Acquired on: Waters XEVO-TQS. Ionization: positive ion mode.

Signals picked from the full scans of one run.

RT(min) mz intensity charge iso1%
5.80 737.577 5.5e7 - -
5.80 737.449 5.4e7 - -
5.80 737.513 5.1e7 - -
5.80 736.937 5.1e7 - -
5.80 738.217 4.7e7 - -
5.80 737.001 4.5e7 - -
5.80 736.873 4.5e7 - -
5.80 736.809 4.3e7 - -
5.80 736.745 4.2e7 - -
6.03 144.875 1.2e8 - -
6.03 145.131 1.1e8 - -
6.03 145.259 7.7e7 - -
6.03 144.491 7.7e7 - -
6.03 146.539 4.3e7 - -
6.05 144.939 1.2e8 - -
6.05 144.811 1.2e8 - -
6.05 144.747 1.1e8 - -
6.05 145.067 1.1e8 - -
6.05 145.195 1.0e8 - -
6.05 147.051 5.8e7 - -
6.05 146.923 5.7e7 - -
6.05 146.987 5.7e7 - -
6.05 147.115 5.4e7 - -
6.05 146.667 5.0e7 - -
6.05 147.179 5.0e7 - -
6.07 144.619 1.0e8 - -
6.07 144.555 9.4e7 - -
6.07 146.859 5.9e7 - -
6.07 146.731 5.5e7 - -
6.09 144.683 1.1e8 - -
6.15 147.244 4.2e7 - -
6.20 145.003 1.2e8 - -
6.28 144.427 4.8e7 - -
6.43 146.603 4.8e7 - -
6.59 146.795 5.5e7 - -
7.42 145.323 4.8e7 - -
7.63 326.498 4.8e7 - -
7.63 712.486 4.3e7 - -
7.71 694.436 5.2e7 - -
7.75 327.266 5.4e7 - -
7.75 694.500 4.5e7 - -
7.78 712.422 5.4e7 - -
7.82 737.961 4.3e7 - -
7.86 752.490 5.2e7 - -
7.86 738.089 4.4e7 - -
7.86 738.025 4.4e7 - -
7.86 737.705 4.3e7 - -
7.88 737.065 4.3e7 - -
7.92 752.554 5.0e7 - -
7.92 737.001 4.7e7 - -
7.92 736.809 4.7e7 - -
7.92 736.745 4.4e7 - -
7.92 737.769 4.4e7 - -
7.92 737.129 4.2e7 - -
7.94 736.937 4.4e7 - -
7.94 736.680 4.3e7 - -
7.97 752.682 4.2e7 - -
7.97 752.618 4.1e7 - -
8.03 736.873 4.9e7 - -
8.05 733.480 4.2e7 - -
